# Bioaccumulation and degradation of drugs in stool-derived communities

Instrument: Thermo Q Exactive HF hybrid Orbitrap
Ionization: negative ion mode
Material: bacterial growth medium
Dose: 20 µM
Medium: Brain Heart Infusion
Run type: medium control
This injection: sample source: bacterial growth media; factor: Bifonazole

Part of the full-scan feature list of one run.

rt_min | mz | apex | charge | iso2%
0.73 | 218.013 | 1.1e6 | - | -
0.73 | 175.061 | 6.8e5 | - | -
0.73 | 87.008 | 6.7e5 | - | -
0.73 | 216.056 | 6.0e5 | - | -
0.73 | 209.066 | 5.3e5 | - | -
0.73 | 292.115 | 5.2e5 | - | -
0.73 | 209.004 | 3.6e5 | - | -
0.73 | 332.125 | 3.5e5 | - | -
0.73 | 104.043 | 3.3e5 | - | -
0.73 | 223.020 | 3.2e5 | - | -
0.73 | 190.017 | 2.9e5 | - | -
0.73 | 249.098 | 2.8e5 | - | -
0.73 | 280.130 | 2.8e5 | - | -
0.73 | 112.040 | 2.7e5 | - | -
0.73 | 394.141 | 2.1e5 | - | -
0.73 | 385.188 | 1.9e5 | - | -
0.73 | 306.094 | 1.5e5 | - | -
0.73 | 299.088 | 1.5e5 | - | -
0.73 | 305.216 | 1.4e5 | - | -
0.73 | 269.006 | 1.4e5 | - | -
0.73 | 321.018 | 1.4e5 | - | -
0.73 | 231.068 | 1.4e5 | - | -
0.73 | 213.088 | 1.4e5 | - | -
0.73 | 115.020 | 1.3e5 | - | -
0.73 | 313.032 | 1.3e5 | - | -
0.73 | 224.999 | 1.3e5 | - | -
0.73 | 278.124 | 1.3e5 | - | -
0.73 | 285.146 | 1.3e5 | - | -
0.73 | 289.121 | 1.3e5 | - | -
0.74 | 125.035 | 6.1e5 | - | -
0.74 | 527.251 | 5.1e5 | 1 | -
0.74 | 155.011 | 4.4e5 | - | -
0.74 | 184.097 | 4.0e5 | - | -
0.74 | 268.060 | 3.1e5 | - | -
0.74 | 320.074 | 2.6e5 | - | -
0.74 | 170.045 | 2.1e5 | - | -
0.74 | 291.200 | 1.9e5 | - | -
0.74 | 242.093 | 1.7e5 | - | -
0.74 | 197.093 | 1.6e5 | - | -
0.75 | 119.034 | 1.4e6 | - | -
0.75 | 175.097 | 5.2e5 | - | -
0.75 | 243.099 | 4.5e5 | - | -
0.75 | 159.007 | 2.8e5 | - | -
0.75 | 228.087 | 1.9e5 | - | -
0.75 | 253.119 | 1.6e5 | - | -
0.75 | 83.013 | 1.5e5 | - | -
0.75 | 317.078 | 1.4e5 | - | -
0.75 | 297.146 | 1.4e5 | - | -
0.76 | 94.994 | 1.1e6 | - | -
0.76 | 250.072 | 8.5e5 | - | -
0.76 | 246.067 | 7.0e5 | - | -
0.76 | 71.013 | 5.3e5 | - | -
0.76 | 290.034 | 4.5e5 | - | -
0.76 | 303.125 | 3.8e5 | - | -
0.76 | 147.026 | 3.7e5 | - | -
0.76 | 286.120 | 3.6e5 | - | -
0.76 | 127.000 | 3.3e5 | - | -
0.76 | 277.184 | 2.5e5 | - | -
0.76 | 342.172 | 2.3e5 | - | -
0.76 | 160.841 | 2.3e5 | - | -
0.76 | 289.141 | 1.9e5 | - | -
0.76 | 205.029 | 1.7e5 | - | -
0.76 | 381.019 | 1.5e5 | - | -
0.76 | 315.156 | 1.5e5 | - | -
0.76 | 157.008 | 1.5e5 | - | -
0.76 | 138.055 | 3.5e5 | - | -
0.76 | 152.035 | 3.0e5 | - | -
0.76 | 162.839 | 2.5e5 | - | -
0.76 | 386.199 | 2.1e5 | - | -
0.76 | 145.031 | 2.0e5 | - | -
0.77 | 250.109 | 8.3e5 | 1 | -
0.77 | 245.093 | 6.6e5 | - | -
0.77 | 411.103 | 4.4e5 | 1 | -
0.77 | 216.930 | 4.0e5 | - | -
0.77 | 230.960 | 2.0e5 | - | -
0.78 | 253.002 | 1.3e6 | - | -
0.78 | 87.044 | 9.9e5 | - | -
0.78 | 303.083 | 2.6e5 | - | -
0.78 | 173.056 | 2.3e5 | - | -
0.78 | 183.066 | 1.9e5 | - | -
0.78 | 345.135 | 1.9e5 | - | -
0.78 | 213.124 | 1.7e5 | - | -
0.78 | 221.012 | 1.6e5 | - | -
0.78 | 337.107 | 1.5e5 | - | -
0.78 | 209.093 | 1.3e5 | - | -
0.78 | 496.283 | 2.7e5 | - | -
0.78 | 229.083 | 2.1e5 | - | -
0.78 | 245.049 | 1.5e5 | - | -
0.78 | 345.921 | 1.5e5 | - | -
0.78 | 343.924 | 1.4e5 | - | -
0.78 | 439.256 | 1.4e5 | - | -
0.79 | 376.157 | 1.1e6 | 1 | -
0.79 | 329.013 | 7.5e5 | 1 | -
0.79 | 201.088 | 6.3e5 | - | -
0.79 | 255.135 | 5.5e5 | - | -
0.79 | 208.061 | 3.8e5 | - | -
0.79 | 184.079 | 3.6e5 | - | -
0.79 | 441.168 | 3.4e5 | - | -
0.79 | 237.041 | 3.4e5 | - | -
0.79 | 358.167 | 3.4e5 | - | -
0.79 | 467.097 | 3.1e5 | - | -
0.79 | 317.126 | 3.1e5 | - | -
0.79 | 324.011 | 2.9e5 | - | -
0.79 | 214.072 | 2.1e5 | - | -
0.79 | 348.170 | 1.8e5 | - | -
0.80 | 389.154 | 7.2e5 | 1 | -
0.80 | 251.070 | 6.6e5 | - | -
0.80 | 219.059 | 6.6e5 | 1 | 35
0.80 | 232.119 | 6.0e5 | - | -
0.80 | 153.041 | 5.9e5 | - | -
0.80 | 156.030 | 4.3e5 | - | -
0.80 | 189.040 | 4.0e5 | - | -
0.80 | 283.008 | 4.0e5 | - | -
0.80 | 362.141 | 3.9e5 | 1 | -
0.80 | 297.075 | 3.6e5 | - | -
0.80 | 366.166 | 3.2e5 | - | -
0.80 | 195.077 | 2.7e5 | - | -
0.80 | 154.050 | 2.3e5 | - | -
0.80 | 132.867 | 2.2e5 | - | -
0.80 | 394.198 | 2.1e5 | - | -
0.80 | 308.955 | 1.9e5 | - | -
0.80 | 491.252 | 1.9e5 | - | -
0.80 | 240.088 | 1.8e5 | - | -
0.80 | 311.125 | 1.8e5 | - | -
0.80 | 196.061 | 1.5e6 | 1 | -
0.80 | 309.102 | 1.5e6 | 1 | -
0.80 | 179.034 | 2.0e5 | - | -
0.80 | 354.082 | 1.7e5 | - | -
0.80 | 134.864 | 1.6e5 | - | -
0.80 | 187.061 | 1.4e5 | - | -
0.81 | 301.141 | 9.5e5 | 1 | -
0.81 | 374.144 | 9.5e5 | 1 | -
0.81 | 331.156 | 5.7e5 | - | -
0.81 | 295.110 | 5.3e5 | - | -
0.81 | 328.157 | 4.6e5 | - | -
0.81 | 357.167 | 4.4e5 | - | -
0.81 | 266.115 | 3.5e5 | - | -
0.81 | 233.012 | 3.2e5 | - | -
0.81 | 227.089 | 3.0e5 | - | -
0.81 | 246.078 | 2.8e5 | - | -
0.81 | 197.056 | 2.7e5 | - | -
0.81 | 372.183 | 2.7e5 | - | -
0.81 | 157.050 | 2.5e5 | - | -
0.81 | 169.017 | 2.5e5 | - | -
0.81 | 420.182 | 2.4e5 | - | -
0.81 | 260.078 | 2.2e5 | - | -
0.81 | 509.210 | 2.1e5 | - | -
0.81 | 427.225 | 1.9e5 | - | -
0.81 | 181.069 | 1.9e5 | - | -
0.81 | 179.038 | 1.9e5 | - | -
0.81 | 242.067 | 1.6e5 | - | -
0.81 | 218.997 | 1.5e5 | - | -
0.81 | 230.123 | 1.5e5 | - | -
0.82 | 216.088 | 1.5e6 | 1 | -
0.82 | 84.950 | 1.1e6 | - | -
0.82 | 480.172 | 1.0e6 | 1 | -
0.82 | 243.135 | 9.0e5 | 1 | -
0.82 | 248.060 | 3.5e5 | - | -
0.82 | 271.167 | 3.1e5 | - | -
0.82 | 269.114 | 2.8e5 | - | -
0.82 | 269.151 | 2.8e5 | - | -
0.82 | 212.056 | 2.2e5 | - | -
0.82 | 370.016 | 1.9e5 | - | -
0.82 | 316.120 | 1.9e5 | - | -
0.82 | 154.087 | 1.7e5 | - | -
0.82 | 79.956 | 1.7e5 | - | -
0.82 | 239.104 | 1.6e5 | - | -
0.82 | 415.168 | 1.6e5 | - | -
0.82 | 152.071 | 1.4e5 | - | -
0.82 | 205.009 | 1.4e5 | - | -
0.82 | 194.045 | 5.8e5 | - | -
0.82 | 257.067 | 4.7e5 | - | -
0.82 | 425.209 | 4.3e5 | - | -
0.82 | 257.078 | 3.8e5 | - | -
0.82 | 424.225 | 2.9e5 | - | -
0.82 | 467.082 | 2.0e5 | - | -
0.82 | 293.055 | 1.9e5 | - | -
0.82 | 274.093 | 1.9e5 | - | -
0.82 | 413.209 | 1.9e5 | - | -
0.82 | 263.035 | 1.8e5 | - | -
0.82 | 189.022 | 1.8e5 | - | -
0.82 | 208.011 | 1.6e5 | - | -
0.82 | 72.775 | 1.6e5 | - | -
0.82 | 94.029 | 1.4e5 | - | -
0.82 | 172.991 | 1.4e5 | - | -
0.82 | 321.146 | 1.3e5 | - | -
0.82 | 281.115 | 1.3e5 | - | -
0.82 | 279.112 | 1.3e5 | - | -
0.83 | 342.204 | 1.2e6 | 1 | -
0.83 | 231.077 | 1.1e6 | 1 | -
0.83 | 151.006 | 1.0e6 | - | -
0.83 | 283.130 | 7.2e5 | 1 | -
0.83 | 112.016 | 6.3e5 | - | -
0.83 | 256.950 | 4.3e5 | - | -
0.83 | 246.991 | 4.1e5 | - | -
0.83 | 410.210 | 3.4e5 | - | -
0.83 | 182.028 | 3.4e5 | - | -
0.83 | 217.065 | 3.4e5 | - | -
0.83 | 247.109 | 2.8e5 | - | -
0.83 | 171.029 | 2.7e5 | - | -
0.83 | 226.018 | 2.5e5 | - | -
0.83 | 148.043 | 2.4e5 | - | -
0.83 | 80.964 | 2.4e5 | - | -
0.83 | 215.053 | 2.3e5 | - | -
0.83 | 340.188 | 2.3e5 | - | -
0.83 | 444.157 | 2.2e5 | - | -
0.83 | 297.109 | 2.1e5 | - | -
0.83 | 446.292 | 2.0e5 | - | -
0.83 | 286.177 | 1.9e5 | - | -
0.83 | 274.130 | 1.8e5 | - | -
0.83 | 335.127 | 1.8e5 | - | -
0.83 | 72.774 | 1.8e5 | - | -
0.83 | 331.023 | 1.4e5 | - | -
0.83 | 246.044 | 1.4e5 | - | -
0.84 | 425.173 | 6.4e5 | - | -
0.84 | 254.067 | 6.2e5 | - | -
0.84 | 389.052 | 6.2e5 | - | -
0.84 | 182.045 | 6.0e5 | - | -
0.84 | 194.996 | 5.9e5 | - | -
0.84 | 200.056 | 4.7e5 | - | -
0.84 | 173.062 | 4.4e5 | - | -
0.84 | 303.099 | 3.9e5 | - | -
0.84 | 288.109 | 3.7e5 | - | -
0.84 | 186.077 | 3.4e5 | - | -
0.84 | 142.050 | 3.4e5 | - | -
0.84 | 325.141 | 3.1e5 | - | -
0.84 | 149.024 | 2.4e5 | - | -
0.84 | 119.035 | 2.3e5 | - | -
0.84 | 304.048 | 2.0e5 | - | -
0.84 | 303.131 | 1.8e5 | - | -
0.84 | 273.146 | 1.5e5 | - | -
0.84 | 155.001 | 1.5e5 | - | -
0.84 | 391.024 | 1.5e5 | - | -
0.84 | 154.998 | 1.5e5 | - | -
0.84 | 397.119 | 1.5e5 | - | -
0.84 | 162.982 | 1.4e5 | - | -
0.84 | 332.059 | 8.3e5 | - | -
0.84 | 215.067 | 3.3e5 | - | -
0.84 | 102.019 | 2.5e5 | - | -
0.84 | 237.088 | 2.3e5 | - | -
0.84 | 487.144 | 1.9e5 | - | -
0.84 | 321.110 | 1.6e5 | - | -
0.85 | 277.060 | 8.7e5 | - | -
0.85 | 253.083 | 4.8e5 | - | -
0.85 | 276.113 | 4.4e5 | - | -
0.85 | 129.019 | 4.2e5 | - | -
0.85 | 262.097 | 3.7e5 | - | -
0.85 | 334.056 | 2.9e5 | - | -
0.85 | 143.046 | 2.3e5 | - | -
0.85 | 239.997 | 2.0e5 | - | -
0.85 | 173.926 | 1.9e5 | - | -
0.85 | 441.156 | 1.4e5 | - | -
0.85 | 133.991 | 1.3e5 | - | -
0.86 | 325.120 | 1.4e6 | 1 | -
0.86 | 134.046 | 9.0e5 | - | -
0.86 | 272.125 | 7.2e5 | 1 | -
0.86 | 114.019 | 7.1e5 | - | -
0.86 | 296.082 | 4.2e5 | - | -
0.86 | 75.008 | 3.0e5 | - | -
0.86 | 135.010 | 2.7e5 | - | -
0.86 | 601.159 | 2.3e5 | - | -
0.86 | 199.072 | 2.2e5 | - | -
0.86 | 116.034 | 2.0e5 | - | -
0.86 | 99.044 | 2.0e5 | - | -
0.86 | 432.145 | 1.9e5 | - | -
0.86 | 278.109 | 1.7e5 | - | -
0.86 | 359.078 | 1.5e5 | - | -
0.86 | 343.112 | 1.3e5 | - | -
0.87 | 318.110 | 8.6e5 | - | -
0.87 | 241.083 | 1.5e6 | 1 | 22
0.87 | 538.210 | 7.7e5 | - | -
0.87 | 143.034 | 5.9e5 | - | -
0.87 | 325.044 | 2.0e5 | - | -
0.87 | 105.017 | 1.5e5 | - | -
0.87 | 357.130 | 1.3e5 | - | -
0.88 | 468.247 | 1.2e6 | 1 | -
0.88 | 341.044 | 8.4e5 | 1 | -
0.88 | 127.039 | 2.9e5 | - | -
0.88 | 169.014 | 1.4e5 | - | -
0.89 | 168.066 | 2.3e5 | - | -
0.89 | 223.109 | 1.8e5 | - | -
0.89 | 272.104 | 1.2e6 | 1 | -
0.89 | 169.061 | 9.7e5 | - | -
0.89 | 483.212 | 6.9e5 | 1 | -
0.89 | 514.231 | 4.5e5 | - | -
0.89 | 355.076 | 3.8e5 | - | -
0.89 | 80.964 | 3.6e5 | - | -
0.89 | 181.098 | 3.2e5 | - | -
0.89 | 248.077 | 3.1e5 | - | -
0.89 | 279.057 | 3.0e5 | - | -
0.89 | 304.079 | 3.0e5 | - | -
0.89 | 204.087 | 1.9e5 | - | -
0.89 | 319.113 | 1.5e5 | - | -
0.89 | 386.194 | 1.4e5 | - | -
0.90 | 260.104 | 1.3e6 | 1 | -
0.90 | 275.104 | 1.2e6 | - | -
0.90 | 286.141 | 8.5e5 | 1 | -
0.90 | 219.077 | 5.5e5 | 1 | -
0.90 | 60.280 | 5.3e5 | - | -
0.90 | 277.096 | 4.7e5 | - | -
0.90 | 242.117 | 4.3e5 | - | -
0.90 | 171.946 | 3.8e5 | - | -
0.90 | 181.061 | 2.4e5 | - | -
0.90 | 502.231 | 2.2e5 | - | -
0.90 | 208.010 | 1.6e5 | - | -
0.90 | 333.018 | 1.6e5 | - | -
0.91 | 482.262 | 8.0e5 | 1 | -
0.91 | 60.279 | 5.2e5 | - | -
0.91 | 386.114 | 3.9e5 | - | -
0.91 | 169.098 | 2.4e5 | - | -
0.91 | 517.231 | 2.4e5 | - | -
0.91 | 477.246 | 1.9e5 | - | -
0.91 | 242.093 | 1.7e5 | - | -
0.91 | 206.012 | 1.5e5 | - | -
0.91 | 261.059 | 1.4e5 | - | -
0.92 | 331.115 | 1.5e6 | 1 | -
0.92 | 505.230 | 9.3e5 | 1 | -
0.92 | 158.045 | 7.9e5 | - | -
0.92 | 271.095 | 6.4e5 | - | -
0.92 | 197.129 | 6.3e5 | - | -
0.92 | 287.125 | 6.3e5 | - | -
0.92 | 385.071 | 6.1e5 | - | -
0.92 | 79.956 | 3.7e5 | - | -
0.92 | 247.099 | 3.7e5 | - | -
0.92 | 140.035 | 3.4e5 | - | -
0.92 | 264.037 | 2.6e5 | - | -
0.92 | 213.124 | 2.4e5 | - | -
0.92 | 181.017 | 2.2e5 | - | -
0.92 | 271.039 | 1.5e5 | - | -
0.92 | 331.151 | 1.4e6 | 1 | -
0.92 | 198.077 | 1.2e6 | - | -
0.92 | 180.066 | 1.2e6 | - | -
0.92 | 353.135 | 1.0e6 | 1 | -
0.92 | 186.040 | 9.9e5 | - | -
0.92 | 181.050 | 9.8e5 | - | -
0.92 | 309.109 | 7.8e5 | - | -
0.92 | 316.151 | 6.4e5 | - | -
0.92 | 190.076 | 5.2e5 | - | -
0.92 | 245.984 | 5.1e5 | - | -
0.92 | 362.136 | 4.8e5 | - | -
0.92 | 282.128 | 4.8e5 | - | -
0.92 | 355.207 | 3.5e5 | - | -
0.92 | 161.026 | 2.8e5 | - | -
0.92 | 229.952 | 2.8e5 | - | -
0.92 | 184.097 | 2.7e5 | - | -
0.92 | 217.012 | 2.5e5 | - | -
0.92 | 273.092 | 1.9e5 | - | -
0.92 | 181.995 | 1.8e5 | - | -
0.92 | 392.177 | 1.8e5 | - | -
0.93 | 115.020 | 1.4e6 | - | -
0.93 | 179.056 | 1.2e6 | - | -
0.93 | 330.167 | 1.1e6 | - | -
0.93 | 144.991 | 6.7e5 | - | -
0.93 | 157.011 | 5.4e5 | - | -
0.93 | 263.104 | 5.3e5 | - | -
0.93 | 88.788 | 5.1e5 | - | -
0.93 | 135.026 | 4.8e5 | - | -
0.93 | 114.024 | 4.4e5 | - | -
0.93 | 323.007 | 4.3e5 | - | -
0.93 | 363.141 | 3.8e5 | - | -
0.93 | 176.997 | 3.7e5 | - | -
0.93 | 152.986 | 3.3e5 | - | -
0.93 | 201.088 | 2.4e5 | - | -
0.93 | 144.959 | 2.1e5 | - | -
0.93 | 410.249 | 2.0e5 | - | -
0.93 | 172.007 | 1.9e5 | - | -
0.93 | 253.093 | 1.8e5 | - | -
0.94 | 201.038 | 1.2e6 | - | -
0.94 | 232.975 | 1.1e6 | - | -
0.94 | 316.121 | 1.0e6 | - | -
0.94 | 186.045 | 1.0e6 | - | -
0.94 | 281.099 | 1.0e6 | - | -
0.94 | 172.061 | 9.7e5 | - | -
0.94 | 366.177 | 7.3e5 | - | -
0.94 | 460.230 | 7.1e5 | - | -
0.94 | 202.072 | 7.1e5 | - | -
0.94 | 94.994 | 6.6e5 | - | -
0.94 | 332.096 | 5.5e5 | - | -
0.94 | 80.964 | 4.9e5 | - | -
0.94 | 244.968 | 4.9e5 | - | -
0.94 | 278.981 | 4.7e5 | - | -
0.94 | 156.030 | 4.6e5 | - | -
0.94 | 159.029 | 4.4e5 | - | -
0.94 | 415.220 | 3.5e5 | - | -
0.94 | 182.118 | 3.5e5 | - | -
0.94 | 256.077 | 3.4e5 | - | -
0.94 | 128.071 | 3.2e5 | - | -
0.94 | 92.995 | 3.2e5 | - | -
0.94 | 299.080 | 2.9e5 | - | -
0.94 | 274.120 | 2.8e5 | - | -
0.94 | 138.019 | 2.8e5 | - | -
0.94 | 191.014 | 2.8e5 | - | -
0.94 | 133.050 | 2.2e5 | - | -
0.94 | 279.018 | 2.1e5 | - | -
0.94 | 426.244 | 1.7e5 | - | -
0.94 | 173.045 | 1.2e6 | - | -
0.94 | 87.008 | 1.0e6 | - | -
0.94 | 308.135 | 6.0e5 | - | -
0.94 | 89.260 | 5.9e5 | - | -
0.94 | 302.065 | 4.1e5 | - | -
